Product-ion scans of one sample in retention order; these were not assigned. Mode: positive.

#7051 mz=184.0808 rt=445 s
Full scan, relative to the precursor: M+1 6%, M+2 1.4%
               m/z Relative intensity
            45.035                  8
            56.049                  3
            60.081                 14
            71.075                 25
            86.099                100
            98.987                 49
           104.109                  7
           125.005                 84
           166.066                  6
           184.083                  3

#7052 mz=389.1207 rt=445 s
               m/z Relative intensity
            56.049                  8
            71.077                  8
            81.047                  8
            86.099                 37
            98.989                 30
           122.074                 55
           125.001                 41
           152.058                100
           170.067                 11
           268.058                 11

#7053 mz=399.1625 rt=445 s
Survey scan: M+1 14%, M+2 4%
               m/z Relative intensity
            56.052                  5
            69.036                  3
            74.062                  3
            97.031                 37
           102.057                 26
           136.063                 57
           145.036                  4
           163.046                  4
           250.104                100
           298.106                  7

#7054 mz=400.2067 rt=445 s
               m/z Relative intensity
            97.031                 39
           102.057                 36
           103.059                 10
           127.089                 18
           136.065                 58
           137.070                 19
           250.102                 96
           251.103                100
           329.211                 29
           383.221                 10

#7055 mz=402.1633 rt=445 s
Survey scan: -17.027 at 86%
               m/z Relative intensity
            97.031                 64
           102.059                 80
           112.054                 32
           136.067                 64
           137.072                 64
           142.036                 80
           199.117                 32
           250.104                100
           251.110                 80
           400.254                 64

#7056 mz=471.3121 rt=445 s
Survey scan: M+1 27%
               m/z Relative intensity
            70.065                  6
            72.083                100
            85.092                  3
           126.060                  3
           225.099                  3
           226.167                  3
           227.109                  3
           237.100                  3
           372.235                  8
           374.179                  5

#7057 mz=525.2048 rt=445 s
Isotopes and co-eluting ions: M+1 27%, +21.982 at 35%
               m/z Relative intensity
            48.066                 25
            58.933                 25
            72.084                 50
           119.850                 25
           120.049                100
           343.119                 50
           386.032                 50
           388.161                 50
           448.288                 50
           471.303                 75

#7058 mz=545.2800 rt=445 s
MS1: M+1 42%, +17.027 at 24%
               m/z Relative intensity
            70.064                 15
            97.023                 15
           101.969                 15
           120.045                 29
           130.133                 15
           149.173                 29
           204.140                 29
           301.198                100
           527.114                 29
           527.266                 44

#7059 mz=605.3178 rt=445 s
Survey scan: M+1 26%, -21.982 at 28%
               m/z Relative intensity
            81.021                 18
            86.099                 36
           152.067                 54
           443.084                 36
           444.043                 36
           476.096                 54
           514.115                 36
           543.112                100
           545.249                 36
           587.143                 36

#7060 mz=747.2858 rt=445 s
               m/z Relative intensity
            70.068                  8
           149.049                  4
           150.891                  4
           152.060                  4
           180.093                100
           220.910                  4
           223.979                  4
           444.052                 25
           605.299                 12
           606.105                  8

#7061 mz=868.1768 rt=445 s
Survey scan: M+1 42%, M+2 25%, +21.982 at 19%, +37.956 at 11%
               m/z Relative intensity
            69.071                  5
            80.047                  5
           180.098                  8
           259.083                  8
           317.165                  5
           330.083                  5
           361.154                 26
           428.058                 16
           747.445                  8
           868.178                100

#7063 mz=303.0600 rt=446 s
               m/z Relative intensity
            69.069                100
            97.034                100
            98.993                100
           120.078                100
           129.104                100
           147.085                100
           156.014                100
           158.917                100
           161.014                100
           166.119                100

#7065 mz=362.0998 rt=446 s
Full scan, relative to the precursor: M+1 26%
               m/z Relative intensity
            58.980                  3
            60.029                  3
            80.052                  7
            84.079                  3
            86.104                  3
            91.056                  3
            97.030                  7
           123.058                 50
           147.095                  7
           150.079                100

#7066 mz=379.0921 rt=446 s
               m/z Relative intensity
            74.978                 20
            81.937                 20
            96.053                 20
           110.074                 20
           129.109                 40
           130.051                 40
           150.079                 40
           156.083                 40
           167.073                100
           223.132                 40

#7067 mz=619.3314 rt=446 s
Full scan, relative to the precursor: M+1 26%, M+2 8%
               m/z Relative intensity
            84.083                  2
           101.111                  1
           129.107                  1
           187.075                  1
           239.161                  3
           240.149                  1
           491.232                  2
           514.291                  4
           602.296                  2
           619.335                100

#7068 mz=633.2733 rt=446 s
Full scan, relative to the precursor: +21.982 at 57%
               m/z Relative intensity
           129.101                  9
           152.062                  4
           170.014                  4
           176.819                  4
           185.166                  4
           509.099                 13
           510.095                  9
           601.323                  9
           619.325                100
           633.270                 18

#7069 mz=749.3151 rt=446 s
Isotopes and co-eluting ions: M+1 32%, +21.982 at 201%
               m/z Relative intensity
            70.070                 10
           126.066                 10
           138.058                 20
           204.098                 88
           222.105                 15
           366.155                100
           528.206                 50
           587.253                 20
           731.316                 15
           749.307                 20

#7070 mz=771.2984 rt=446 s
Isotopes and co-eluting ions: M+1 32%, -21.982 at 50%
               m/z Relative intensity
           164.055                  1
           168.084                  1
           177.052                  1
           178.073                  1
           204.094                  2
           269.086                  2
           366.157                  2
           489.293                  2
           528.203                  2
           771.297                100

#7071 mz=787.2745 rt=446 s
               m/z Relative intensity
            45.049                  8
            96.074                  8
           101.066                  8
           120.087                 16
           173.110                  8
           692.861                 16
           771.102                 16
           771.293                100
           771.453                 16
           771.750                 16

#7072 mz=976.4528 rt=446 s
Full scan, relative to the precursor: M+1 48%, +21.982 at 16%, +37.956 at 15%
               m/z Relative intensity
           225.996                  5
           226.127                 10
           226.865                  5
           528.219                 14
           588.265                 10
           787.280                 19
           814.399                 10
           879.066                 10
           886.503                 10
           976.464                100

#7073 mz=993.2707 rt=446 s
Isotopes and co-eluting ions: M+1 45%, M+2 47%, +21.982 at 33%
               m/z Relative intensity
           208.955                  7
           210.155                  7
           219.750                  7
           229.789                  7
           236.117                  7
           355.188                 14
           864.220                 14
           964.918                 14
           976.443                 28
           993.277                100

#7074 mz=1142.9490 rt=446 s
               m/z Relative intensity
           183.110                 20
           210.056                 20
           311.098                 40
           394.087                 40
           677.089                 40
           993.073                 40
           993.277                 60
          1091.539                 40
          1123.793                 40
          1142.941                100

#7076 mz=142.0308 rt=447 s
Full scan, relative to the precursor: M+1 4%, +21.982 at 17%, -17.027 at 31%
               m/z Relative intensity
            42.034                  2
            44.052                100
            69.048                  2
            82.937                  2

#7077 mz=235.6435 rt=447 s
               m/z Relative intensity
            42.034                  2
            56.049                  4
            70.065                 37
            72.082                 67
            84.083                100
            85.087                  3
            98.062                  5
           129.103                 16
           130.055                  3
           209.881                  3

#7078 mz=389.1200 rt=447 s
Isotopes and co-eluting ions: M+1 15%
               m/z Relative intensity
            70.068                  7
            72.089                  7
            84.084                 14
           112.053                  7
           122.073                 46
           129.053                 10
           152.059                100
           170.065                 10
           250.040                 10
           268.056                 14

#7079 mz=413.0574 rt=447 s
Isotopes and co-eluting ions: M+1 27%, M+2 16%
               m/z Relative intensity
            55.922                 10
            72.083                 21
            77.955                 10
            81.029                 10
            97.030                100
           123.062                 61
           136.070                 21
           152.057                 31
           255.157                 21
           258.118                 21

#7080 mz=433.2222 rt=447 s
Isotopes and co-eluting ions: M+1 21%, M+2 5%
               m/z Relative intensity
            70.068                 50
            97.034                 50
           116.071                 50
           158.096                100
           175.124                100
           231.108                 50
           241.093                 50
           304.176                100
           398.182                 75
           415.212                100

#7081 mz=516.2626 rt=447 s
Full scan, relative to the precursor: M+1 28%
               m/z Relative intensity
           112.093                 10
           136.064                 10
           157.120                 10
           175.128                 20
           383.199                 10
           401.228                100
           433.221                 10
           498.247                 10
           499.245                 10
           516.256                 78

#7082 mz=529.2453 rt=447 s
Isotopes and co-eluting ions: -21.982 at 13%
               m/z Relative intensity
            48.927                 15
            88.004                 15
            91.033                 15
           133.028                 31
           187.112                 99
           205.121                100
           234.031                 31
           349.170                 31
           401.234                 62
           516.266                 46

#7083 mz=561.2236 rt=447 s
               m/z Relative intensity
           102.056                 45
           135.998                 15
           143.086                 30
           202.115                 45
           246.103                 30
           250.107                 45
           298.113                 75
           318.142                100
           479.541                 30
           543.113                 30

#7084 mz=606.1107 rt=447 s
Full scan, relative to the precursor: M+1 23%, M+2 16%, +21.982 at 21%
               m/z Relative intensity
            97.032                  2
           135.038                  1
           152.064                100
           248.093                  2
           324.055                  1
           346.052                  1
           364.082                  2
           444.050                 40
           477.091                  1
           589.169                  1

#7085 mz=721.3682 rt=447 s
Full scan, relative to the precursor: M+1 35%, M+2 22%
               m/z Relative intensity
            54.071                  6
            69.091                  6
            78.965                  6
           110.874                  6
           145.840                  6
           148.041                  6
           152.060                 28
           444.044                 32
           471.298                 11
           721.359                100

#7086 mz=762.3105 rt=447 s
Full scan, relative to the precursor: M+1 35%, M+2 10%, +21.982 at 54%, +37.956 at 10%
               m/z Relative intensity
           106.050                  6
           126.060                 10
           186.089                  7
           204.092                 45
           274.102                 11
           292.114                  9
           309.143                100
           366.166                  7
           471.197                  9
           657.274                  7

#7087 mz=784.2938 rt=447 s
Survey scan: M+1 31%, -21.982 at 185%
               m/z Relative intensity
           186.077                  2
           204.096                  5
           309.138                 13
           320.933                  3
           493.184                 25
           564.086                  3
           657.263                  5
           726.403                  3
           762.397                  3
           784.295                100

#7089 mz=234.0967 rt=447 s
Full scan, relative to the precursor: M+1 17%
               m/z Relative intensity
            56.053                  8
            58.066                  5
            78.036                  3
            80.052                 11
            83.040                  8
            84.049                 15
           106.035                  5
           111.044                  4
           123.059                100
           155.073                  5

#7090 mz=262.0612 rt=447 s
               m/z Relative intensity
            60.084                  3
            71.072                 13
            86.097                 33
           123.061                  6
           140.943                  2
           158.954                 10
           166.962                  6
           184.978                100
           202.981                 12
           244.045                  4

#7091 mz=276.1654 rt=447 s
               m/z Relative intensity
            56.051                  6
            58.068                  6
            84.082                100
            98.989                 12
           129.112                 12
           130.090                 30
           167.124                 18
           184.974                 18
           202.985                 12
           234.193                 12

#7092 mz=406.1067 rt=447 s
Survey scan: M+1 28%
               m/z Relative intensity
            83.108                 33
            84.080                 67
            88.957                 33
            93.955                 33
           121.131                 33
           123.055                 33
           128.996                 33
           181.066                 67
           313.061                100
           331.078                 67

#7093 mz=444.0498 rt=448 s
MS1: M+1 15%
               m/z Relative intensity
            46.069                  2
            60.037                  2
            97.032                  6
           135.031                  4
           152.060                100
           264.113                  4
           288.988                  4
           312.142                  4
           331.073                  4
           346.054                  4

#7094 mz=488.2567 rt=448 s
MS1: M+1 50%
               m/z Relative intensity
           147.115                 23
           244.173                 23
           258.152                 23
           285.050                 23
           319.171                 23
           333.242                 23
           347.046                 23
           352.698                 23
           373.224                100
           488.252                 68

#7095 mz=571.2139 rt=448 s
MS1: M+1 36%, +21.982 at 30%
               m/z Relative intensity
           127.854                  4
           143.085                  4
           143.822                  4
           144.899                  4
           295.105                100
           373.232                  8
           403.040                  8
           439.094                  8
           488.287                  8
           509.093                 13

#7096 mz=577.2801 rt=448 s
               m/z Relative intensity
            69.045                 33
            69.884                 33
            70.068                 67
            72.084                100
           133.926                 33
           135.888                 33
           142.106                 33
           276.175                 67
           316.160                 67
           364.653                 67

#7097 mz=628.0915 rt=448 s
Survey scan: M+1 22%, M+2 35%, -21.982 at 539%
               m/z Relative intensity
           140.969                 25
           174.040                 75
           194.212                 25
           200.938                 50
           296.971                 50
           314.974                100
           352.165                 50
           422.105                 50
           466.037                 75
           577.290                 50

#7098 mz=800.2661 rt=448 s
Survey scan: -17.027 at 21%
               m/z Relative intensity
           199.014                 33
           204.092                 33
           214.098                 33
           238.173                 33
           249.130                 33
           250.011                 33
           250.848                 33
           509.169                100
           547.911                 67
           627.448                 67

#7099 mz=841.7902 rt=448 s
               m/z Relative intensity
            70.068                 75
           136.083                100
           258.873                 25
           261.320                 25
           283.069                 25
           284.156                 25
           368.158                 50
           433.364                 50
           800.268                 75
           800.435                 50

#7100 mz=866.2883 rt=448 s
               m/z Relative intensity
            70.070                100
           196.764                 50
           201.179                 50
           201.839                 50
           203.193                 50
           309.135                100
           336.168                100
           589.544                100
           707.195                100
           725.081                100

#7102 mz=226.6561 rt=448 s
               m/z Relative intensity
            49.055                 25
            67.061                 25
            70.070                 75
            84.083                100
            85.002                 25
            97.057                 25
            98.064                 50
           110.073                 25
           113.086                 25
           129.107                 50

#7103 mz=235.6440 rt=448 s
               m/z Relative intensity
            41.021                  2
            42.039                  2
            70.068                 29
            72.082                 30
            74.025                  2
            82.068                  2
            84.083                100
            85.091                  3
            98.065                  2
           129.107                 16

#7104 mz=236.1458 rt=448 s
               m/z Relative intensity
            70.066                 80
            72.082                100
            84.084                 70
            85.087                 14
            98.062                 10
            99.093                  5
           101.107                  5
           124.060                  5
           129.107                 32
           130.059                  5

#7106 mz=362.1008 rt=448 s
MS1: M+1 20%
               m/z Relative intensity
            54.944                  4
            80.915                  4
            86.096                  4
            97.034                 12
           123.059                 54
           125.005                  4
           147.093                  8
           150.082                100
           266.108                  8
           362.100                 12

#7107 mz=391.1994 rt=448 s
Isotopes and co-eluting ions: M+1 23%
               m/z Relative intensity
            57.071                 18
            84.079                 12
           129.106                 18
           130.093                 12
           147.122                 18
           149.032                100
           210.094                 12
           262.157                 12
           373.196                 24
           391.196                 12

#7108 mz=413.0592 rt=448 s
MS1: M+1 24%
               m/z Relative intensity
            59.074                  7
            72.081                 14
            73.979                  7
            75.094                  7
            97.032                100
           123.058                 49
           149.029                 14
           234.106                 14
           354.150                 14
           363.934                 14

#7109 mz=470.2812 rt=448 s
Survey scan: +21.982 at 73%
               m/z Relative intensity
            84.083                100
            99.126                  5
           123.058                  5
           162.029                  7
           170.036                  7
           208.068                 10
           238.084                 10
           386.115                 12
           434.142                  7
           470.279                 52

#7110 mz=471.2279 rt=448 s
               m/z Relative intensity
            70.066                 13
            72.082                100
            84.082                 66
            85.090                 13
           192.073                 13
           208.068                 27
           225.093                 34
           237.100                 20
           273.116                 20
           374.171                 27

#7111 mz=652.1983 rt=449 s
               m/z Relative intensity
            72.081                 18
           138.888                  9
           280.168                 18
           448.993                 27
           471.291                 18
           478.236                 18
           523.150                 18
           577.178                 18
           590.100                100
           591.172                 46

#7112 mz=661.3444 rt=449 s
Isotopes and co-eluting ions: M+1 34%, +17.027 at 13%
               m/z Relative intensity
           154.128                 12
           167.066                 12
           169.849                 12
           187.993                 12
           189.969                 12
           191.816                 12
           348.083                 23
           514.284                 23
           590.110                 23
           661.343                100

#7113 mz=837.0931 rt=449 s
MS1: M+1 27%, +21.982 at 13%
               m/z Relative intensity
           136.063                  7
           232.092                  7
           250.098                  7
           347.009                  7
           348.083                100
           428.061                  7
           490.017                 14
           586.044                  7
           684.021                 18
           837.086                 53

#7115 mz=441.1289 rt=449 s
               m/z Relative intensity
            70.069                 40
           179.064                 40
           208.066                 40
           225.103                 40
           231.056                 40
           255.110                 40
           273.126                100
           308.100                 40
           343.090                 40
           361.092                 80

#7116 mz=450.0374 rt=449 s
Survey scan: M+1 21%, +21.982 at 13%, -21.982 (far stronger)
               m/z Relative intensity
            77.052                  7
            81.040                  7
            97.031                 27
           119.013                 14
           120.939                  7
           123.043                  7
           200.940                100
           216.996                 14
           250.111                 34
           296.966                 20

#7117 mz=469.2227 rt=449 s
               m/z Relative intensity
            70.065                 50
            72.083                 50
            86.092                 50
            87.090                 50
            97.035                100
           104.046                 50
           136.073                100
           145.104                100
           204.096                100
           307.159                100

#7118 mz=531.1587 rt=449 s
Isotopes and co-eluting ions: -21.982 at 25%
               m/z Relative intensity
            45.977                  2
            51.044                  2
            80.886                  2
            84.079                  2
            86.099                  4
            89.063                  2
           136.068                  4
           184.077                100
           243.047                  4
           513.150                  4

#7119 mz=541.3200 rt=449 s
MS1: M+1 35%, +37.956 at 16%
               m/z Relative intensity
            43.959                 18
            67.975                 18
            70.072                 18
           115.071                 18
           129.109                 18
           130.825                 18
           147.122                 35
           184.079                100
           315.216                 88
           495.220                 35

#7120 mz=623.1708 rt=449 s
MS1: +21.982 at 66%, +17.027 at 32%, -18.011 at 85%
               m/z Relative intensity
            63.074                 25
           139.940                 25
           146.172                 25
           161.098                 25
           202.075                 25
           204.759                 50
           208.829                 25
           231.794                 25
           494.114                 50
           623.163                100

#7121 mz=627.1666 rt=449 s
               m/z Relative intensity
            82.055                 50
           120.087                100
           245.060                100
           369.175                100
           421.109                100
           436.115                100
           504.164                100
           550.160                100
           617.992                100
           627.169                100

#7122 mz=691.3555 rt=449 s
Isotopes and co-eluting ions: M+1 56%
               m/z Relative intensity
            70.069                 17
            88.889                 17
           118.038                 17
           132.112                 17
           158.050                 17
           168.104                 17
           413.667                 34
           576.246                 34
           629.124                 34
           691.352                100

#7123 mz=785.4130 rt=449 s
               m/z Relative intensity
            93.092                 20
           120.086                 20
           136.077                 20
           146.946                 20
           148.049                 20
           178.215                 20
           195.108                 20
           494.185                 40
           691.355                100
           779.413                 40

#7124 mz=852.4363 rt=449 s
               m/z Relative intensity
            48.923                 50
            70.062                 50
           136.078                 50
           159.087                 50
           167.007                 50
           178.884                 50
           244.159                 50
           245.974                100
           698.401                100
           785.396                100

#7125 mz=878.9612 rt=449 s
               m/z Relative intensity
            46.951                 50
           138.033                 50
           154.971                 50
           180.223                 50
           197.840                 50
           204.104                 50
           738.088                100
           785.703                100
           852.411                100
           852.895                100

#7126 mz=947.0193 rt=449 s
               m/z Relative intensity
           229.936                  7
           248.130                  7
           256.110                  7
           348.057                  7
           353.812                  7
           376.682                  7
           385.298                  7
           878.961                 15
           879.494                 15
           947.024                100

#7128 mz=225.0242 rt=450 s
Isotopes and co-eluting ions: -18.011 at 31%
               m/z Relative intensity
            53.005                 27
            58.067                 27
            69.038                 27
            70.069                 72
            83.001                 27
            88.024                 27
            90.023                 54
            96.082                100
           136.028                 68
           139.123                 54

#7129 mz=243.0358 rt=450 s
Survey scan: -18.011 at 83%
               m/z Relative intensity
            41.039                 23
            43.021                 11
            55.953                 11
            66.969                 11
            69.035                 23
            81.036                 23
            85.029                 23
            98.986                100
           127.045                 23
           184.081                 23

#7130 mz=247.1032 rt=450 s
               m/z Relative intensity
            56.051                  3
            70.069                  4
            98.987                  3
           112.041                  4
           116.074                  3
           119.036                  3
           136.067                100
           148.063                  7
           149.079                  4
           150.057                  3

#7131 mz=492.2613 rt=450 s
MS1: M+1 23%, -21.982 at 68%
               m/z Relative intensity
           126.061                  6
           175.115                  6
           204.092                  6
           255.117                  9
           272.154                 18
           289.174                  6
           355.180                  6
           372.217                 14
           475.242                  9
           492.260                100

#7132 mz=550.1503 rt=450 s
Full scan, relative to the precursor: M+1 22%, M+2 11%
               m/z Relative intensity
           136.047                 10
           177.039                100
           231.052                 32
           243.052                 29
           245.061                 17
           275.027                 14
           306.084                 12
           318.064                 15
           421.098                 85
           475.107                 34

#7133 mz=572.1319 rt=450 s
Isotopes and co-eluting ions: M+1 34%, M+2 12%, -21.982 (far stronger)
               m/z Relative intensity
           111.851                 17
           177.036                 17
           184.083                 17
           231.052                 17
           243.236                 17
           299.017                 17
           421.086                 34
           443.076                 86
           475.125                 17
           572.125                100

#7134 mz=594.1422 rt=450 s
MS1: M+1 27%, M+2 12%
               m/z Relative intensity
           136.037                 12
           177.038                100
           211.086                 12
           231.050                 29
           243.050                 24
           245.067                 18
           275.027                 18
           421.100                 87
           475.113                 37
           550.151                 18

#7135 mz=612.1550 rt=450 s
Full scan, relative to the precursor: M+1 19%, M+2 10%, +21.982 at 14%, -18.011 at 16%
               m/z Relative intensity
           177.039                 65
           231.052                 23
           243.050                 25
           245.070                  8
           275.027                 13
           306.089                 18
           318.074                 10
           421.106                100
           475.116                 30
           550.147                 31

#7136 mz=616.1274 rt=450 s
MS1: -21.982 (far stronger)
               m/z Relative intensity
           177.034                 47
           211.022                 15
           231.050                 47
           243.047                 30
           275.027                 15
           306.091                 24
           421.112                 91
           475.119                100
           550.151                 67
           572.142                 33

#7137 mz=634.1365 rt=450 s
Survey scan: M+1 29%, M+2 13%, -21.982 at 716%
               m/z Relative intensity
           278.091                  2
           296.098                  2
           299.026                  2
           330.086                  5
           443.088                 24
           528.135                  4
           554.113                  2
           572.132                100
           616.129                  2
           634.140                  6

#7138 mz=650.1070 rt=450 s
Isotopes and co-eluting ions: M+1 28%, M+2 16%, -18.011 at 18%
               m/z Relative intensity
           330.081                 13
           344.039                 13
           346.049                 25
           378.026                 13
           428.056                 13
           431.766                 13
           459.065                 19
           572.132                 66
           588.108                100
           632.075                 19

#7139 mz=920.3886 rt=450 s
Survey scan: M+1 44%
               m/z Relative intensity
           145.133                 12
           158.137                 12
           169.095                 12
           248.135                 47
           346.183                 23
           451.221                100
           588.112                 23
           613.289                 35
           673.262                 35
           920.401                 47

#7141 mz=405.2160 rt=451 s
               m/z Relative intensity
            84.084                 22
            97.032                100
           129.104                 33
           130.093                 22
           147.120                 18
           195.083                  9
           231.108                  9
           233.801                  9
           258.163                  9
           387.207                 33

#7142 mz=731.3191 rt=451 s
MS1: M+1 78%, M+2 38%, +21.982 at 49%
               m/z Relative intensity
            70.067                 15
           258.122                 15
           340.783                 15
           357.191                 50
           405.235                 15
           471.313                 15
           472.186                 15
           545.795                 15
           569.231                 15
           731.320                100

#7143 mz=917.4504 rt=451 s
               m/z Relative intensity
            86.104                 19
           425.664                 19
           491.220                 19
           540.296                 19
           731.058                 19
           731.324                 19
           820.201                 19
           823.597                 19
           831.424                 19
           917.457                100

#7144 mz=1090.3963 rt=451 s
               m/z Relative intensity
           142.031                 30
           271.750                 30
           342.261                100
           343.252                 30
           399.268                 30
           466.869                 30
           626.378                 30
           664.137                 46
           857.586                 30
          1086.994                 76

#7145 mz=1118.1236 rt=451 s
               m/z Relative intensity
            87.877                 16
           184.085                 16
           294.890                 16
           326.880                 16
           371.442                 16
           425.655                 16
           569.855                 16
          1090.792                 31
          1090.992                 39
          1118.115                100

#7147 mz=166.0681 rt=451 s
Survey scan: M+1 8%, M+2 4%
               m/z Relative intensity
            40.954                 50
            56.048                 25
            56.916                 25
            58.068                 25
            71.074                 50
            77.043                 50
            86.097                100
           103.058                 50
           120.084                 50
           121.036                 50

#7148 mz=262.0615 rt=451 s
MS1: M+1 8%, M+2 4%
               m/z Relative intensity
            60.083                  3
            71.075                  4
            86.099                 42
           158.958                  6
           166.960                  3
           182.088                  1
           184.974                100
           202.983                  7
           244.052                  3
           262.061                  2

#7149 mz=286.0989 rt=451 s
               m/z Relative intensity
            60.083                  7
            71.077                 11
            86.099                 74
           104.109                  7
           158.958                 13
           176.966                  6
           184.974                100
           202.985                 10
           209.016                 46
           262.059                  6

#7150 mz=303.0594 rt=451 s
               m/z Relative intensity
            43.020                 33
            70.042                 33
            81.035                 67
            86.096                100
            91.875                 33
            95.053                 33
            97.030                 67
           127.045                 67
           156.002                 67
           209.014                 67

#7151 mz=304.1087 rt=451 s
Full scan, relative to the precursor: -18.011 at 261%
               m/z Relative intensity
            60.083                  8
            86.097                 30
            98.984                  3
           113.064                  2
           125.003                 31
           146.986                  5
           156.074                  2
           184.081                100
           206.062                  3
           209.014                  2

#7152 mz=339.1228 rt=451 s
               m/z Relative intensity
            60.082                  2
            72.082                  2
            81.085                  1
            86.097                 10
            98.986                  2
           125.005                  7
           155.090                  1
           158.961                  2
           181.071                  1
           184.081                100

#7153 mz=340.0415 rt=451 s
               m/z Relative intensity
            60.082                  6
            84.049                  6
            86.100                 45
           184.077                 53
           185.085                 23
           218.926                 10
           236.932                 10
           262.954                100
           280.966                 24
           322.031                 15

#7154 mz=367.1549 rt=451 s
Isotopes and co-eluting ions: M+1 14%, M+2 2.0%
               m/z Relative intensity
            60.080                  2
            86.099                  6
           104.109                 15
           125.003                  3
           184.081                100
           198.095                  1

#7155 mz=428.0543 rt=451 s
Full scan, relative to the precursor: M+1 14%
               m/z Relative intensity
            86.100                  1
            97.030                  2
           104.111                  4
           136.067                100
           184.083                 16
           244.047                  1
           245.056                  2
           330.073                  2
           348.078                 10
           428.050                  1

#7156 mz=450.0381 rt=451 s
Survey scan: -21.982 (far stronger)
               m/z Relative intensity
            97.034                  8
           119.010                  8
           136.064                 51
           198.984                  8
           200.940                100
           216.992                 35
           232.094                  8
           250.100                 21
           296.959                 17
           348.078                 17

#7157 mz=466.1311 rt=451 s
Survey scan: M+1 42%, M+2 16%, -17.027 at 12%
               m/z Relative intensity
           142.027                 24
           162.025                 24
           184.075                 24
           200.936                 24
           206.062                100
           216.043                 39
           234.050                 31
           255.061                 24
           319.078                 39
           337.080                 31

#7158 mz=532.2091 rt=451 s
               m/z Relative intensity
            53.052                  8
           106.053                 40
           114.887                  8
           133.053                  8
           143.014                 12
           184.081                100
           185.083                 35
           220.094                  8
           268.113                 16
           319.067                  8

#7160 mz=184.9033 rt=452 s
               m/z Relative intensity
            45.035                 12
            46.039                  6
            61.087                  8
            71.075                  8
            72.078                 21
            87.103                100
            98.987                 58
           105.114                  8
           125.006                 61
           126.009                 43

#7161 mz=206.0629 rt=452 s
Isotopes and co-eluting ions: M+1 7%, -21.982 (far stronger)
               m/z Relative intensity
            71.074                 39
            72.078                 20
            86.099                100
            87.103                 93
            98.986                 45
           105.117                 12
           125.005                 79
           126.009                 22
           146.991                  9
           185.083                  9

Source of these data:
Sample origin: Homo sapiens
MS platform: ABI Sciex 6600 TripleTOF
Study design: Untargeted metabolomics of MCF-7 breast cancer cells comparing control cells with YEATS4 knockdown cells. The study tests how this histone crotonylation reader affects fatty acid metabolism. Pooled QC samples were also run.
Genotype: wild type
Strain: MCF-7
Material: breast cancer cells
Run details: treatment: Wild-type; chromatography: Reversed phase; ACQUITY UPLC BEH Amide (100 x 2.1mm,1.7um)
Project: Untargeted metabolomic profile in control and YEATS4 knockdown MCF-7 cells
